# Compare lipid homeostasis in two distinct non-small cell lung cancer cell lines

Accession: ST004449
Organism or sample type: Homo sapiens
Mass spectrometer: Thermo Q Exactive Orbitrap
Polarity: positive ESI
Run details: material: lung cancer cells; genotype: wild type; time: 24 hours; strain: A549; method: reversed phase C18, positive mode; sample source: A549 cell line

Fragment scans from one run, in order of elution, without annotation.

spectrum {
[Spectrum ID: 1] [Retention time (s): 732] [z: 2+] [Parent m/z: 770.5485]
peak_mz Abund
86.096 87
120.966 36
124.999 41
164.008 40
184.073 999
185.077 54
}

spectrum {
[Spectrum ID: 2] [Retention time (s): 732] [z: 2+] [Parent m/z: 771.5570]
peak_mz Abund
86.096 87
125.000 35
184.073 999
185.077 48
}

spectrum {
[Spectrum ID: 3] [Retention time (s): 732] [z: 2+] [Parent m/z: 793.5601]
peak_mz Abund
86.096 87
125.000 36
146.982 35
184.073 999
185.077 92
186.078 43
652.536 46
}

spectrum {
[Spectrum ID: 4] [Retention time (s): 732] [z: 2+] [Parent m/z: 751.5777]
peak_mz Abund
55.054 71
67.054 174
69.070 160
79.054 100
81.070 191
83.086 93
86.096 75
91.054 91
93.070 132
95.085 211
96.089 46
97.101 68
105.070 65
107.085 59
109.101 89
119.085 94
121.101 99
131.086 46
133.101 46
135.116 60
184.073 999
203.180 51
292.299 52
361.272 103
362.276 134
390.277 88
391.278 65
610.558 374
}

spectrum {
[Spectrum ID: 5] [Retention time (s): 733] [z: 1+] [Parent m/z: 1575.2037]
peak_mz Abund
125.000 53
146.981 34
184.073 999
786.595 38
}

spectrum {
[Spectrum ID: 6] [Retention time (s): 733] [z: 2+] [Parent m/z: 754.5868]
peak_mz Abund
55.054 99
57.070 85
67.054 161
69.070 166
71.076 61
79.054 70
81.070 222
83.076 59
83.085 172
86.096 118
91.054 117
93.070 123
95.085 256
97.101 136
104.107 89
107.085 87
109.101 122
111.117 72
119.086 65
121.100 144
123.117 60
133.101 60
135.116 86
184.073 739
265.251 72
364.281 100
365.285 85
613.567 999
}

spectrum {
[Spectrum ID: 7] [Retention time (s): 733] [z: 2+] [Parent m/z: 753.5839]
peak_mz Abund
55.054 111
57.070 101
67.054 335
69.070 190
79.054 198
81.070 339
83.085 211
86.096 80
91.054 216
93.070 240
95.085 337
97.101 176
105.070 130
107.085 139
109.101 197
119.086 204
121.101 218
131.085 125
132.064 101
133.101 115
135.116 145
184.073 832
203.180 113
292.300 147
362.268 146
364.286 310
390.277 141
612.563 999
}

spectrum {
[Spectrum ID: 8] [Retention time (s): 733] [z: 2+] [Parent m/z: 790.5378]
peak_mz Abund
86.096 79
125.000 38
184.073 999
185.077 130
}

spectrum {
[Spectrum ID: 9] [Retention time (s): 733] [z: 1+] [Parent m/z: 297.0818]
peak_mz Abund
73.047 131
91.057 169
225.042 120
265.019 75
266.999 187
281.050 523
283.030 999
}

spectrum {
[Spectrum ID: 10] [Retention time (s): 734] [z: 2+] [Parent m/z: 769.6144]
peak_mz Abund
57.070 88
67.054 74
69.070 47
71.086 59
79.054 45
81.070 68
83.085 39
85.101 48
86.096 69
91.054 51
93.070 45
95.085 101
97.101 48
109.101 51
119.085 46
120.966 129
133.101 42
164.008 152
184.073 999
185.077 60
341.304 133
342.308 147
606.544 59
628.534 296
}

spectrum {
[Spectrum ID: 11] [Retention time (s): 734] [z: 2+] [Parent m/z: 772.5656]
peak_mz Abund
86.096 86
95.085 33
120.966 39
125.000 34
164.008 34
184.073 999
185.077 84
344.315 49
345.317 43
631.549 65
}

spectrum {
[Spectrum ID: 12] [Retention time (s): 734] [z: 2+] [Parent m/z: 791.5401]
peak_mz Abund
86.096 82
125.000 38
184.073 999
185.077 90
186.077 35
}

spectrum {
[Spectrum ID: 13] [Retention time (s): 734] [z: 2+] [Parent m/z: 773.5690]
peak_mz Abund
86.096 74
124.999 35
184.073 999
185.077 44
346.321 42
632.549 51
}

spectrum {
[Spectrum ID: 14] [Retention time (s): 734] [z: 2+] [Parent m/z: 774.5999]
peak_mz Abund
86.096 80
125.000 32
184.073 999
185.077 60
}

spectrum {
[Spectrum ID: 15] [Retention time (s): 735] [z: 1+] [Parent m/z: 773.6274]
peak_mz Abund
57.070 38
71.086 34
86.096 80
95.085 30
125.000 34
184.073 999
185.076 52
346.321 76
632.549 89
}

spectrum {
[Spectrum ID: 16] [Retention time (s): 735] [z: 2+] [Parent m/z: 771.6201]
peak_mz Abund
57.070 95
67.054 58
69.070 44
71.085 101
79.054 38
81.070 96
83.085 42
85.101 57
86.096 63
91.054 76
93.070 46
95.085 110
97.101 51
105.070 54
109.101 51
119.086 55
123.117 31
125.000 32
133.101 43
164.008 31
184.073 999
185.077 39
203.180 37
344.314 262
630.543 246
}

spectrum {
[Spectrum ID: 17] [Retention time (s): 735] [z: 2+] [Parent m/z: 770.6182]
peak_mz Abund
57.070 100
67.054 71
69.070 36
71.085 95
79.054 52
81.070 89
83.085 43
85.101 61
86.096 80
91.054 84
93.070 50
95.085 105
97.101 43
105.070 40
109.101 41
119.085 62
120.966 52
121.101 44
125.000 44
133.101 53
164.008 48
184.073 999
185.077 49
203.179 39
341.304 108
342.308 98
343.311 138
629.538 251
}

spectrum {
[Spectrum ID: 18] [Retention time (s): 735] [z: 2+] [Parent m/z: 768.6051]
peak_mz Abund
55.054 75
57.070 329
67.054 234
69.070 117
71.085 300
79.054 153
81.070 289
83.085 148
85.101 203
91.054 246
93.070 167
95.085 362
97.101 99
105.070 174
107.085 84
109.101 207
117.069 63
119.085 216
121.101 60
123.117 80
131.085 89
133.101 143
184.073 433
203.179 146
330.278 87
341.304 999
395.314 60
627.533 700
}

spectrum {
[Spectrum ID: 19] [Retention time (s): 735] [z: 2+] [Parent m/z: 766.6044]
peak_mz Abund
83.085 32
86.096 98
95.086 41
120.966 288
125.000 32
164.008 276
184.073 999
185.076 67
603.534 102
625.515 135
}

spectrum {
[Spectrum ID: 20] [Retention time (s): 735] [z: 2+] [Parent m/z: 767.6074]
peak_mz Abund
86.096 78
120.966 105
125.000 35
164.008 115
184.073 999
185.076 65
604.536 53
626.518 71
}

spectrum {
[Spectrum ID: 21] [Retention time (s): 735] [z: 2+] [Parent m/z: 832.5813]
peak_mz Abund
67.054 53
71.073 34
71.086 57
81.070 46
85.101 34
86.096 532
91.054 52
93.070 33
95.085 59
105.070 36
146.982 999
184.073 132
341.305 68
489.235 49
627.532 71
649.515 882
649.624 48
773.503 142
}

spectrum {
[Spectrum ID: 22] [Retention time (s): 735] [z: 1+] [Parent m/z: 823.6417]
peak_mz Abund
86.096 98
125.000 47
146.982 59
184.073 999
185.076 46
}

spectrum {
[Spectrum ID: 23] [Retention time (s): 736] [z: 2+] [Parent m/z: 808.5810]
peak_mz Abund
67.054 33
69.070 62
71.073 41
81.070 59
83.085 73
86.096 361
95.085 67
97.101 36
109.101 38
121.101 39
135.117 35
146.982 999
184.073 224
467.252 43
603.534 165
625.515 472
749.504 110
808.575 36
}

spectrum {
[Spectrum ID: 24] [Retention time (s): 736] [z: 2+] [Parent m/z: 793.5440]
peak_mz Abund
86.096 97
120.966 106
125.000 32
164.008 120
184.073 999
185.077 101
186.078 31
652.527 177
}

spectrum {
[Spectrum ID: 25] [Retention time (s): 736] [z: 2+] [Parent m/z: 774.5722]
peak_mz Abund
86.096 81
184.073 999
185.077 32
347.325 50
633.552 60
}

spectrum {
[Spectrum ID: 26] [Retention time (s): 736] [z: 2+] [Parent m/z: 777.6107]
peak_mz Abund
86.096 73
125.000 35
184.073 999
350.335 51
636.564 45
}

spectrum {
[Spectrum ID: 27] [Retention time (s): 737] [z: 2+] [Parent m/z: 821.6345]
peak_mz Abund
86.096 110
125.000 37
146.982 66
184.073 999
185.077 55
}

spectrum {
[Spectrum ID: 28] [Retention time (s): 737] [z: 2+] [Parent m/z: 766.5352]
peak_mz Abund
81.070 44
86.096 81
95.085 37
120.966 253
124.999 30
164.008 256
184.073 999
185.076 67
603.533 95
625.515 137
}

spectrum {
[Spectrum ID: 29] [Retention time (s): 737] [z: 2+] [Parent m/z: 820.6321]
peak_mz Abund
86.096 118
125.000 35
146.982 63
184.073 999
185.077 55
}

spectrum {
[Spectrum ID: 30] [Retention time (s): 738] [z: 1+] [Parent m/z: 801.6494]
peak_mz Abund
86.096 88
125.000 35
184.073 999
185.076 43
}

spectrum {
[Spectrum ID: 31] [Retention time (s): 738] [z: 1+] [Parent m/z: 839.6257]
peak_mz Abund
86.096 98
125.000 39
184.073 999
185.077 34
}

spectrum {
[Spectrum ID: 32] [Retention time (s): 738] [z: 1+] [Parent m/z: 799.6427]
peak_mz Abund
86.096 105
125.000 36
184.073 999
185.077 44
}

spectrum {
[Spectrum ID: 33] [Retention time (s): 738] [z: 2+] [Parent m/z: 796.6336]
peak_mz Abund
86.096 89
125.000 37
146.982 49
184.073 999
185.077 67
655.540 31
}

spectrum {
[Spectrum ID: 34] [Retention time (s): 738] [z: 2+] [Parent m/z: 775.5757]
peak_mz Abund
86.096 88
184.073 999
185.077 100
348.328 40
634.557 47
}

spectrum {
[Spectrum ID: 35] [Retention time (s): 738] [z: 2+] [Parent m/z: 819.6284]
peak_mz Abund
86.096 124
125.000 34
146.981 110
184.073 999
185.077 51
636.550 41
}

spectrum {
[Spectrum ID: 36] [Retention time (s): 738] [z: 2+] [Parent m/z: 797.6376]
peak_mz Abund
86.096 88
125.000 38
146.982 30
184.073 999
185.077 39
}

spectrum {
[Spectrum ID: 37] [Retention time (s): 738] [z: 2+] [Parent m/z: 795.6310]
peak_mz Abund
86.096 86
120.966 33
125.000 41
164.008 34
184.073 999
185.076 47
654.535 61
}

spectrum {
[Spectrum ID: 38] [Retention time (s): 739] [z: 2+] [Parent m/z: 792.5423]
peak_mz Abund
86.096 78
120.966 72
164.008 75
184.073 999
185.077 132
651.525 91
}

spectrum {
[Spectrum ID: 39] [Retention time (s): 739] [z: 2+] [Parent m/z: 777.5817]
peak_mz Abund
86.096 82
125.000 34
184.073 999
350.335 51
636.563 52
}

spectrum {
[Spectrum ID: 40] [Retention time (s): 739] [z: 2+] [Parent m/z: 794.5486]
peak_mz Abund
86.096 94
120.966 50
125.000 34
164.008 49
184.073 999
185.077 53
653.535 86
}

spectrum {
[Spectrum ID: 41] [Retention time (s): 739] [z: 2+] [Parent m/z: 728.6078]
peak_mz Abund
86.096 68
184.073 999
365.296 33
}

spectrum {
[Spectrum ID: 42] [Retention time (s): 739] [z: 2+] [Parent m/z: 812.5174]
peak_mz Abund
86.096 145
125.000 35
146.982 129
167.980 34
184.073 999
185.077 120
186.078 40
629.530 58
}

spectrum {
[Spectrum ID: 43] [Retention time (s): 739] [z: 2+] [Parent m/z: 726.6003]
peak_mz Abund
67.054 66
79.054 30
81.070 83
86.096 64
93.070 53
95.085 86
107.085 39
109.101 40
121.101 44
125.000 31
184.073 999
266.284 55
363.289 221
364.261 81
}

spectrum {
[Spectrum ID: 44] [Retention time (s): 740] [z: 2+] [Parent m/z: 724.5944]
peak_mz Abund
86.096 58
125.000 36
184.073 999
724.605 40
}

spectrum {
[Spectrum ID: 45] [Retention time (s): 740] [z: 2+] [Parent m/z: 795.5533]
peak_mz Abund
86.096 87
120.966 31
125.000 42
184.073 999
185.077 52
654.534 55
}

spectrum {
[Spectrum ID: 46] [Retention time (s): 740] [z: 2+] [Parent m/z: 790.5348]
peak_mz Abund
86.096 75
120.966 111
125.000 33
164.008 122
184.073 999
185.077 133
649.515 161
}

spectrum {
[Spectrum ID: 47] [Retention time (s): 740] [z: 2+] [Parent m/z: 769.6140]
peak_mz Abund
55.054 104
57.070 473
67.054 322
69.070 136
71.085 425
79.054 205
81.070 346
83.085 178
85.101 297
91.054 290
93.070 218
95.085 442
96.089 88
97.101 206
105.070 203
107.085 92
109.101 252
111.117 78
119.085 261
121.101 88
133.101 168
164.008 103
184.073 709
203.180 154
204.183 87
341.304 747
342.308 581
628.536 999
}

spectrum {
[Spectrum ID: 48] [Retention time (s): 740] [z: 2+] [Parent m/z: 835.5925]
peak_mz Abund
71.073 44
77.313 31
81.070 63
83.085 35
86.096 400
91.054 31
95.085 46
105.070 34
109.101 45
124.999 46
126.085 30
130.225 31
146.981 872
184.073 999
185.077 85
210.500 36
238.251 34
344.316 46
361.466 33
492.254 44
630.544 79
652.524 724
697.983 39
776.518 120
}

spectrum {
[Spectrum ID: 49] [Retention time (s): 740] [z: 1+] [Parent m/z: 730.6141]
peak_mz Abund
86.096 63
124.999 34
184.073 999
185.077 45
}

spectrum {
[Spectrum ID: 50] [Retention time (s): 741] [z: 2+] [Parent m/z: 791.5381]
peak_mz Abund
86.096 67
120.966 74
125.000 34
164.008 65
184.073 999
185.077 81
650.518 88
}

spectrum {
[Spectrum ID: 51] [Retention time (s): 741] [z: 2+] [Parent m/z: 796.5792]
peak_mz Abund
86.096 133
125.000 36
146.982 123
184.073 999
185.077 61
613.514 42
655.545 52
}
